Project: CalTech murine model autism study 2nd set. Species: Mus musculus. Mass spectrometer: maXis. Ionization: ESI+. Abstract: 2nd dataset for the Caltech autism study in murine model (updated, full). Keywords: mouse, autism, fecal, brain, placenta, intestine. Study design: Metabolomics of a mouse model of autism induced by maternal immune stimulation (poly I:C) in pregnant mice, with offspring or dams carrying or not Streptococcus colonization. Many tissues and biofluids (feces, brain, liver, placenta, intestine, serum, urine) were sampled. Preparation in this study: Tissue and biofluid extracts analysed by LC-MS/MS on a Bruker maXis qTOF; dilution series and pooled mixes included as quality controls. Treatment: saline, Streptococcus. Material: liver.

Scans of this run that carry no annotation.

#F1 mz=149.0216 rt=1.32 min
(90.056,9) (108.976,6) (127.037,4) (128.040,6) (133.073,6)
(137.042,8) (147.035,17) (149.021,100)

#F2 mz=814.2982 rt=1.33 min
(166.087,9) (198.090,6) (220.121,19) (244.096,21) (246.035,7)
(264.121,9) (265.123,10) (270.066,6) (292.114,19) (310.130,100)
(311.127,18) (328.137,8) (454.171,10) (472.183,27) (634.243,10)
(796.284,28) (797.295,8) (814.299,61)

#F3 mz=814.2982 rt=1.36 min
(178.086,13) (210.977,5) (244.012,5) (244.100,6) (264.122,20)
(282.137,7) (292.120,33) (310.129,100) (311.098,7) (311.132,9)
(327.108,6) (384.118,6) (472.180,27) (634.234,5) (796.302,21)
(797.283,10) (812.258,7) (814.296,63)

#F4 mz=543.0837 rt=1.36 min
(127.039,15) (164.988,38) (182.997,48) (201.008,55) (202.013,4)
(219.019,24) (219.091,13) (291.018,25) (309.029,100) (310.032,16)
(327.039,33) (328.045,6) (332.031,4) (417.052,45) (418.055,7)
(420.073,5) (540.180,5) (540.210,4)

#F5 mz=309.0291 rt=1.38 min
(155.087,7) (161.073,8) (164.990,8) (182.994,20) (198.968,40)
(201.008,45) (208.967,8) (213.124,13) (216.980,39) (217.988,9)
(219.019,17) (225.110,7) (245.051,6) (264.135,6) (292.080,6)
(306.953,11) (306.993,100) (309.026,25)

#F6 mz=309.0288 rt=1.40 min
(127.041,10) (152.058,9) (164.986,12) (174.092,10) (182.999,47)
(198.968,63) (201.008,33) (208.967,10) (213.128,12) (213.951,9)
(216.979,45) (217.008,10) (218.984,18) (245.095,8) (290.158,21)
(292.123,9) (306.990,100) (309.026,19)

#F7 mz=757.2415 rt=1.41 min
(127.039,26) (145.045,10) (163.059,21) (165.056,9) (207.069,7)
(225.078,13) (235.060,18) (241.072,22) (242.087,8) (253.073,12)
(271.080,100) (272.084,17) (289.090,11) (325.115,7) (386.094,6)
(431.127,6) (433.134,30) (434.133,7)

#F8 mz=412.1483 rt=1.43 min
(85.028,15) (120.044,7) (127.044,13) (130.055,16) (136.036,7)
(136.063,100) (168.072,8) (175.121,7) (200.962,7) (203.027,9)
(232.086,8) (253.087,13) (301.136,8) (309.033,9) (345.146,7)
(393.179,12) (394.173,8) (412.143,48)

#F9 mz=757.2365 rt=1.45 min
(127.038,19) (145.051,32) (163.061,26) (211.062,10) (223.062,13)
(225.075,11) (235.059,11) (241.068,10) (253.070,13) (271.083,100)
(272.082,13) (289.089,8) (307.104,9) (325.113,20) (373.044,9)
(433.146,30) (542.149,9) (755.251,8)

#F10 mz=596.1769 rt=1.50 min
(127.040,49) (142.032,9) (162.024,9) (167.035,13) (179.048,21)
(208.060,10) (223.061,7) (226.074,8) (238.072,15) (241.071,35)
(271.081,38) (274.093,35) (289.092,15) (291.061,12) (305.078,14)
(512.130,10) (578.163,15) (596.177,100)

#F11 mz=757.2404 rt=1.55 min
(127.040,22) (145.048,7) (163.062,6) (165.056,9) (167.034,5)
(179.048,5) (193.048,7) (225.075,11) (235.062,8) (241.071,8)
(253.071,21) (271.081,100) (272.085,9) (289.089,11) (325.118,17)
(433.132,32) (434.138,7) (435.162,5)

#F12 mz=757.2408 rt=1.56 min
(85.028,7) (127.039,18) (145.050,12) (163.062,14) (167.036,5)
(193.050,7) (208.063,6) (225.074,7) (235.063,16) (241.073,15)
(243.087,10) (253.068,11) (271.081,100) (272.081,9) (325.112,17)
(433.138,13) (434.131,6) (434.149,6)

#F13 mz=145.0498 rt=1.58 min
(86.096,16) (99.043,13) (100.047,5) (113.029,9) (114.017,8)
(118.064,8) (119.019,10) (119.067,9) (121.965,6) (126.037,6)
(127.037,11) (145.051,100)

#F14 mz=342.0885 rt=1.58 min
(89.041,10) (112.048,9) (136.063,100) (137.061,14) (149.085,10)
(153.040,12) (155.057,15) (157.053,8) (168.058,8) (182.999,11)
(221.041,9) (277.005,9) (295.084,12) (296.149,8) (305.101,8)
(340.036,9) (340.133,20) (342.085,19)

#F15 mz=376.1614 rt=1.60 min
(119.042,5) (128.074,6) (134.085,7) (136.075,7) (143.111,6)
(166.091,8) (178.080,5) (195.061,5) (196.096,29) (198.129,8)
(214.108,100) (215.043,5) (216.123,6) (222.094,5) (314.071,8)
(346.113,5) (357.137,6) (376.161,45)

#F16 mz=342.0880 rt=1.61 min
(136.061,100) (137.042,12) (152.068,7) (152.119,8) (158.088,9)
(202.104,7) (212.075,7) (217.132,16) (252.084,14) (263.057,13)
(280.066,8) (281.057,8) (282.075,7) (313.829,8) (322.142,14)
(323.161,10) (327.068,7) (340.120,10)

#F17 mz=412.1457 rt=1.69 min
(85.028,7) (136.062,77) (148.114,8) (171.095,6) (188.074,11)
(198.052,6) (203.089,8) (214.072,7) (232.084,20) (234.093,11)
(242.197,7) (255.142,6) (278.098,12) (346.127,7) (394.152,6)
(410.071,8) (410.143,17) (412.149,100)

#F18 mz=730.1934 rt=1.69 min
(127.039,19) (140.016,23) (170.028,16) (178.091,19) (208.062,18)
(243.046,26) (256.078,23) (367.152,17) (547.199,16) (628.133,20)
(694.155,18) (709.260,28) (712.185,100) (713.181,36) (714.228,21)
(727.261,42) (728.294,30) (730.195,30)

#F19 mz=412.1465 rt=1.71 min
(85.029,4) (136.063,81) (137.058,6) (146.057,4) (184.074,5)
(186.056,5) (188.070,7) (189.078,6) (205.101,6) (239.055,4)
(265.260,5) (328.121,4) (392.140,6) (394.123,5) (396.131,6)
(400.074,4) (410.117,4) (412.147,100)

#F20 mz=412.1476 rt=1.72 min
(79.056,4) (136.062,100) (137.046,7) (137.067,6) (148.112,7)
(162.080,5) (181.047,5) (188.076,5) (200.023,5) (204.090,5)
(225.100,7) (232.083,5) (302.120,4) (323.165,5) (392.147,5)
(396.738,5) (410.194,5) (412.144,81)

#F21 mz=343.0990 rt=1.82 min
(118.066,14) (127.079,7) (128.038,9) (130.033,7) (137.043,15)
(141.058,9) (153.043,16) (154.034,8) (176.075,9) (181.046,8)
(182.086,7) (229.097,11) (235.108,8) (264.084,8) (295.055,8)
(341.132,13) (341.209,12) (343.096,100)

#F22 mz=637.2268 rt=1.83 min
(127.039,17) (137.027,4) (139.038,5) (143.075,4) (144.081,8)
(146.061,13) (159.093,4) (188.071,86) (189.072,25) (205.099,100)
(206.100,23) (253.071,5) (271.086,15) (294.107,4) (354.122,4)
(579.613,4) (589.653,3) (632.185,3)

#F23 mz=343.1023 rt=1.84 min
(127.039,18) (132.082,11) (137.045,21) (138.054,9) (145.049,8)
(153.044,12) (181.047,13) (200.042,8) (200.099,8) (228.114,8)
(246.077,9) (278.115,13) (325.069,9) (329.121,10) (330.066,8)
(341.143,26) (341.205,29) (343.101,100)

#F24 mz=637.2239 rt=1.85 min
(127.041,5) (144.079,3) (145.050,2) (146.061,7) (170.060,2)
(188.070,52) (189.073,6) (205.098,100) (206.100,11) (271.079,11)
(323.102,2) (349.151,2) (384.124,3) (433.133,5) (434.142,3)
(634.159,2) (635.167,2) (637.228,14)

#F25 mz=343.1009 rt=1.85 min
(127.039,8) (136.074,8) (137.033,12) (153.045,19) (178.089,9)
(196.105,8) (199.066,13) (240.044,9) (244.147,8) (282.100,8)
(306.119,9) (324.105,8) (324.134,13) (326.114,8) (333.093,8)
(341.122,12) (341.215,15) (343.102,100)

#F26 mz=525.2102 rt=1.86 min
(141.058,10) (145.049,14) (146.061,22) (155.080,8) (159.065,38)
(188.071,90) (191.039,8) (205.096,100) (217.096,7) (229.101,14)
(274.078,9) (276.117,9) (303.044,8) (321.111,22) (332.113,14)
(441.747,7) (511.196,11) (523.185,16)

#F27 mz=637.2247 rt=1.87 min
(127.040,20) (128.042,4) (131.040,3) (132.080,3) (146.060,17)
(170.061,6) (188.069,78) (189.074,7) (205.097,100) (206.104,8)
(208.079,3) (252.069,6) (271.084,16) (330.125,3) (433.135,8)
(479.120,3) (635.189,3) (637.230,9)

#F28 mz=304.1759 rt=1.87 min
(97.063,11) (107.070,14) (127.038,17) (143.072,14) (152.068,15)
(153.056,16) (164.989,14) (170.078,12) (186.087,13) (194.169,12)
(201.001,11) (202.010,17) (215.048,13) (224.069,13) (245.105,12)
(245.135,11) (281.000,15) (304.173,100)

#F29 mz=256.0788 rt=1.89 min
(110.098,11) (112.049,46) (134.097,15) (147.068,12) (174.036,10)
(175.125,23) (182.844,12) (182.992,14) (190.059,17) (192.066,100)
(193.071,26) (194.960,11) (197.127,17) (209.038,12) (237.124,31)
(239.082,10) (245.047,20) (254.057,49)

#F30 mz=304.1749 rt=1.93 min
(85.028,45) (86.032,12) (127.036,13) (143.069,30) (145.049,24)
(159.065,14) (161.004,11) (174.131,17) (186.950,12) (190.086,13)
(219.050,12) (220.097,17) (227.096,16) (262.143,14) (282.068,12)
(286.112,14) (302.175,14) (304.173,100)

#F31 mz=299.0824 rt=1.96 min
(94.042,5) (96.127,6) (116.075,4) (124.064,3) (129.059,3)
(136.031,3) (136.063,100) (137.053,5) (138.019,4) (145.048,5)
(210.112,6) (238.728,4) (254.053,4) (263.060,5) (273.031,3)
(281.060,5) (297.140,4) (299.080,13)

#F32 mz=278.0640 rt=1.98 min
(122.024,10) (136.066,12) (142.018,13) (148.990,18) (150.088,11)
(202.095,11) (209.087,11) (218.055,12) (227.047,19) (230.154,12)
(239.051,11) (245.055,15) (254.055,80) (259.018,13) (260.046,27)
(276.139,14) (276.176,15) (278.062,100)

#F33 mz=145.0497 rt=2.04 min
(81.032,6) (84.989,7) (99.043,5) (112.017,6) (122.021,6)
(122.977,7) (125.968,6) (127.044,20) (131.026,8) (134.033,8)
(145.048,100)

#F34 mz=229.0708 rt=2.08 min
(106.062,13) (116.070,12) (131.009,14) (147.023,13) (149.015,9)
(164.071,12) (167.009,12) (167.079,11) (168.069,11) (183.112,17)
(184.140,15) (186.091,12) (187.971,9) (204.960,9) (210.107,17)
(210.145,10) (218.025,12) (229.074,100)

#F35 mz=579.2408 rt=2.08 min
(134.096,22) (148.109,64) (175.122,31) (238.134,24) (249.122,26)
(258.081,29) (271.085,31) (315.138,40) (333.144,38) (345.144,46)
(397.119,25) (543.216,100) (544.220,25) (559.173,23) (561.228,83)
(562.244,30) (577.208,32) (579.241,95)

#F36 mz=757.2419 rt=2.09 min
(125.027,6) (127.039,73) (145.052,12) (163.059,7) (165.058,10)
(197.044,8) (225.076,12) (229.072,7) (253.077,19) (271.082,100)
(272.085,6) (323.140,6) (325.115,22) (433.137,8) (595.195,12)
(741.209,6) (754.266,6) (755.273,7)

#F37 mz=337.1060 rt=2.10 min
(113.055,11) (136.061,21) (138.069,10) (184.094,10) (184.136,9)
(186.081,15) (189.051,12) (190.990,10) (194.089,13) (201.016,14)
(205.022,10) (215.077,10) (243.055,9) (268.068,11) (318.126,9)
(335.127,23) (335.172,15) (337.108,100)

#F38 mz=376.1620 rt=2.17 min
(136.076,14) (175.166,9) (178.090,14) (194.089,7) (196.096,26)
(198.072,6) (207.021,8) (214.108,100) (215.060,6) (215.107,9)
(254.104,7) (334.130,6) (334.194,6) (361.172,6) (374.115,10)
(374.197,7) (374.253,7) (376.160,72)

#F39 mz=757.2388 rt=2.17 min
(127.040,45) (145.047,7) (159.068,14) (163.064,10) (195.068,8)
(214.107,7) (235.059,11) (241.071,23) (253.070,18) (254.076,8)
(254.099,7) (270.099,10) (271.080,100) (272.085,12) (325.124,21)
(369.141,8) (431.166,8) (433.130,21)

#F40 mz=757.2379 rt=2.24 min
(85.026,5) (127.038,41) (145.048,10) (165.053,5) (213.078,5)
(225.077,5) (235.057,4) (241.068,5) (243.083,5) (253.067,6)
(271.081,100) (272.083,13) (289.093,7) (325.108,18) (433.135,19)
(594.122,4) (739.247,4) (755.299,5)

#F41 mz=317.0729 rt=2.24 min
(127.027,12) (130.049,12) (149.061,100) (151.094,17) (163.028,14)
(167.084,14) (188.077,12) (198.989,12) (201.021,18) (206.013,14)
(225.057,21) (245.047,38) (249.076,17) (271.061,18) (271.104,13)
(308.064,20) (315.108,12) (315.138,12)

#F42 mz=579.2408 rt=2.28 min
(127.038,34) (148.112,71) (162.025,12) (174.095,12) (175.120,17)
(299.148,12) (315.130,23) (333.138,20) (345.139,20) (363.155,44)
(381.168,30) (525.211,20) (543.216,41) (561.224,67) (562.175,14)
(562.235,28) (577.179,17) (579.234,100)

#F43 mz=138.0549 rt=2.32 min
(124.040,6) (138.055,100)

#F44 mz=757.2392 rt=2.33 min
(127.036,21) (145.052,10) (151.044,6) (163.061,9) (165.055,15)
(179.075,6) (183.069,9) (225.078,6) (235.061,8) (243.091,11)
(253.070,11) (271.035,9) (271.081,100) (272.085,23) (325.117,16)
(433.132,11) (455.110,6) (595.180,6)

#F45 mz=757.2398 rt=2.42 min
(127.038,22) (145.048,10) (163.059,4) (165.051,7) (169.046,7)
(183.065,8) (189.055,4) (207.066,4) (235.059,6) (241.072,4)
(243.086,5) (253.073,8) (254.080,7) (271.082,100) (272.087,10)
(289.091,8) (325.113,18) (433.139,9)

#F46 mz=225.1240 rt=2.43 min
(119.048,14) (123.039,22) (136.077,100) (137.080,10) (151.045,12)
(159.968,11) (161.106,26) (165.054,29) (166.057,11) (178.086,83)
(179.093,15) (182.081,55) (183.088,9) (189.081,27) (201.023,10)
(207.114,42) (208.102,14) (225.121,63)

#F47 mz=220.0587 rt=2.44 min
(115.034,7) (133.009,10) (147.067,8) (157.015,10) (168.047,9)
(172.073,5) (173.132,9) (185.083,12) (193.021,11) (201.138,8)
(202.048,21) (220.061,100)

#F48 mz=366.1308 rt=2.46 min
(127.037,11) (134.060,19) (162.056,9) (204.074,25) (210.077,10)
(220.062,10) (226.962,10) (230.091,9) (238.076,9) (258.087,14)
(280.203,10) (327.134,10) (344.051,10) (348.114,13) (349.135,27)
(364.101,12) (364.150,11) (366.130,100)

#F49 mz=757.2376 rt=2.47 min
(123.044,4) (127.040,16) (145.047,5) (163.058,8) (165.055,8)
(183.069,9) (193.053,7) (207.063,6) (235.062,4) (241.069,6)
(243.086,7) (253.072,18) (271.082,100) (272.084,12) (322.135,5)
(325.115,21) (455.115,10) (487.160,4)

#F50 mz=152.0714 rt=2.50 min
(89.059,14) (118.971,8) (128.029,21) (134.021,17) (135.046,16)
(135.066,11) (146.020,16) (152.068,100)

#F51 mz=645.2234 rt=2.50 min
(127.040,48) (141.053,16) (145.050,26) (159.065,94) (160.066,13)
(163.063,16) (271.080,8) (272.079,8) (321.116,100) (322.124,9)
(323.118,7) (324.140,8) (325.111,12) (326.071,9) (446.116,7)
(455.117,8) (477.125,7) (483.170,10)

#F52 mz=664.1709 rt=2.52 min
(177.033,9) (231.043,6) (261.123,5) (293.101,14) (306.077,6)
(321.117,5) (356.145,5) (437.152,36) (438.158,5) (535.118,6)
(549.184,5) (566.129,5) (566.195,53) (567.201,16) (568.182,8)
(589.145,5) (661.282,5) (664.171,100)

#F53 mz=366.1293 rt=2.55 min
(85.029,6) (127.038,10) (134.059,14) (160.054,6) (179.086,6)
(187.048,6) (188.069,7) (192.056,6) (222.090,8) (226.020,7)
(249.128,6) (319.102,7) (320.132,6) (330.107,8) (348.118,16)
(349.136,9) (364.120,6) (366.131,100)

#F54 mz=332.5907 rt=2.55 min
(84.043,41) (130.053,88) (149.061,100) (152.071,27) (164.979,28)
(183.113,29) (227.141,24) (235.075,21) (235.153,29) (246.080,35)
(252.084,61) (261.125,58) (270.081,23) (275.087,30) (284.106,37)
(291.087,38) (291.121,21) (293.108,25)

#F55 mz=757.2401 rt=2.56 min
(127.040,5) (145.050,8) (163.062,10) (165.056,10) (183.068,3)
(193.049,4) (207.064,4) (225.078,10) (235.060,7) (241.071,12)
(243.088,7) (253.071,17) (254.078,3) (271.081,100) (272.085,15)
(273.086,2) (325.113,20) (433.136,4)

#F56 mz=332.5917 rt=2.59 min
(84.043,38) (114.054,14) (124.073,14) (130.049,100) (142.086,17)
(149.060,65) (164.005,12) (177.034,33) (184.098,16) (219.078,14)
(233.037,18) (239.018,16) (243.037,14) (258.064,15) (275.091,26)
(284.105,52) (291.113,27) (293.096,17)

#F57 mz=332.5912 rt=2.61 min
(130.049,100) (145.048,31) (147.067,28) (149.043,30) (149.060,74)
(177.029,24) (180.097,21) (219.086,50) (243.060,21) (246.082,27)
(253.071,35) (261.127,51) (271.157,22) (275.105,24) (277.138,24)
(284.091,29) (292.095,26) (316.003,27)

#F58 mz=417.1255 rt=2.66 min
(118.085,7) (174.053,7) (185.133,6) (202.060,8) (213.121,5)
(214.108,5) (215.019,5) (220.059,100) (221.043,7) (223.110,7)
(226.974,7) (235.058,9) (277.021,7) (299.075,6) (317.079,23)
(320.117,7) (326.077,12) (352.187,6)

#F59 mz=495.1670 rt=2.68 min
(136.062,88) (137.062,3) (145.033,3) (152.044,1) (163.044,3)
(217.074,1) (270.002,1) (278.108,2) (281.980,1) (295.099,2)
(298.099,100) (299.102,15) (300.098,3) (332.050,1) (393.176,2)
(492.186,1) (493.171,3) (493.205,1)

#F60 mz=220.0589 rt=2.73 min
(128.075,3) (131.004,3) (132.002,3) (148.101,11) (152.067,2)
(165.012,3) (174.049,2) (174.081,4) (174.121,3) (176.063,3)
(177.964,3) (196.034,5) (198.049,4) (202.035,9) (204.760,2)
(220.061,100)
